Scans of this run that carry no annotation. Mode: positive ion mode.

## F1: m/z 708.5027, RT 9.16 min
147.1148 20
307.2088 19
327.0622 19
327.0824 33
383.1428 38
419.2320 17
439.1995 62
440.2054 19
495.2607 74
496.2637 36
497.2717 20
551.3289 100
552.3389 76
553.3327 45
607.3077 19
607.3877 88
608.3832 19
663.4527 27

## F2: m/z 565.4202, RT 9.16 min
158.9638 17
171.0362 14
226.9582 13
254.8545 13
293.6825 14
308.1828 12
331.0048 14
354.0349 15
368.3477 12
387.2365 16
418.7431 13
440.2357 15
475.2843 16
480.5579 14
500.4059 17
522.3964 14
563.3765 100
565.4219 81

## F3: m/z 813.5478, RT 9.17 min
70.0508 25
150.1269 62
151.1224 20
154.0802 20
154.0992 32
158.9614 24
226.9428 22
260.8862 20
273.1752 26
329.8574 25
402.2183 24
429.7743 22
483.8133 25
512.6519 28
537.3906 21
685.4426 27
765.4747 24
813.5587 100

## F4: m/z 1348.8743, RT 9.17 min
226.9428 2
608.3881 2
685.4344 100
686.4386 53
687.4399 16
688.4465 2

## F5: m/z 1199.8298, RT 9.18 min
132.1341 2
158.9681 2
226.9488 2
297.2092 2
420.2100 2
428.8258 2
537.3917 100
538.1562 3
538.3947 34
539.3902 9
540.3993 6
579.5125 2
685.4352 38
686.1083 4
686.4351 17
687.4380 6
687.4501 3
985.6157 3

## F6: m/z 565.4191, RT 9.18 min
157.1015 25
158.9656 33
240.0929 23
251.1502 29
297.8168 30
299.0650 30
299.8192 28
336.7979 23
372.8069 26
432.2535 25
474.2818 31
521.3772 23
523.3697 25
543.2852 29
563.2609 26
563.3734 96
563.6246 33
565.4234 100

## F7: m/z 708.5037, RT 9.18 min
158.9605 25
289.2173 19
308.1195 22
383.1395 42
384.1610 27
403.7925 20
439.2041 70
441.2170 22
495.2632 100
496.2683 32
551.3270 78
607.3899 62
608.3848 22
608.3977 20
610.4156 19
663.4523 24
664.4584 20
705.5758 23

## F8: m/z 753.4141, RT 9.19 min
94.0666 20
158.9637 18
202.1129 18
213.9476 17
240.9727 16
272.9878 16
440.2017 16
529.4752 18
537.3854 17
545.9746 16
547.7153 20
665.4336 16
685.4406 80
686.4404 100
686.8227 18
687.4305 23
691.9440 16
751.5164 26

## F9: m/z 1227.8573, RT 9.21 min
148.0673 7
216.9215 9
226.9544 9
259.1232 9
338.8354 8
402.7372 10
486.6937 8
554.5792 7
565.4230 100
566.4298 38
567.4198 16
568.4608 9
569.3599 12
569.3903 12
621.9417 8
685.4335 45
686.4398 8
688.4618 12

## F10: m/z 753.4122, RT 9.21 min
82.0869 16
94.0649 29
129.9877 14
147.0591 15
159.0584 20
164.8714 15
219.1963 20
294.1529 15
306.8943 13
310.2963 13
320.1481 17
409.2621 17
438.7871 18
504.3219 14
540.7967 13
624.1625 16
685.4310 100
691.9014 14

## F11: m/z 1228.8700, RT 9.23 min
298.2462 6
389.3536 8
442.8823 7
503.9552 7
565.4248 100
565.5349 6
566.4299 20
567.4303 13
568.4221 6
569.3795 10
569.5320 6
630.8782 7
664.4683 6
685.4399 39
686.4322 19
687.4342 11
1006.1917 11
1224.8123 7

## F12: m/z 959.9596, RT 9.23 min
133.0301 41
158.9666 53
245.0463 42
257.1118 58
275.2250 43
296.1360 41
297.1472 50
297.2373 48
299.2059 75
300.1776 44
301.1405 54
306.9047 40
565.6343 42
685.4187 91
685.4629 100
686.4258 39
751.5620 40
766.3942 40

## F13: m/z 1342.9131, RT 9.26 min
234.8938 6
243.8699 8
244.8469 5
383.1380 5
495.2633 10
496.2751 9
511.3680 5
551.3209 5
552.3314 6
607.3787 8
608.3941 11
608.4350 5
663.4473 17
664.4544 6
684.4509 5
685.4332 100
686.4432 43
687.4447 7

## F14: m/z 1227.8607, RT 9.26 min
243.9259 22
288.8313 18
296.8659 16
354.1614 15
360.3158 16
369.1953 18
393.7250 15
404.9128 17
408.9157 17
478.5475 16
551.3308 18
565.4207 100
566.4345 63
569.4417 22
685.4312 37
686.4315 41
900.6136 18
913.6819 16

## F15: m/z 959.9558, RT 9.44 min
220.0165 21
289.9254 27
347.8156 68
441.0836 44
510.7838 41
524.7278 34
530.6303 41
589.6282 24
802.8261 63
808.0058 51
826.5778 26
837.4743 40
841.5977 31
882.4184 100
890.8518 37

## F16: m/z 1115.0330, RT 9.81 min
56.0019 24
176.0224 14
194.0352 100
196.0333 91
199.0576 16
206.0283 15
437.5047 12
449.2939 12
572.3963 12
685.5933 16
813.9295 12
891.4348 12
904.2809 24
906.5987 13
909.7717 13
921.9812 11
966.7440 13
979.9642 11

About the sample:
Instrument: maXis
Study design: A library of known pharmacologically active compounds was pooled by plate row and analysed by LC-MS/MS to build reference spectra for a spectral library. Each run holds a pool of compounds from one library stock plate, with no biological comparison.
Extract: methanol
Dose: 10 µM
Run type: standard
Data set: NIH Pharmacologically Active Library
Accession: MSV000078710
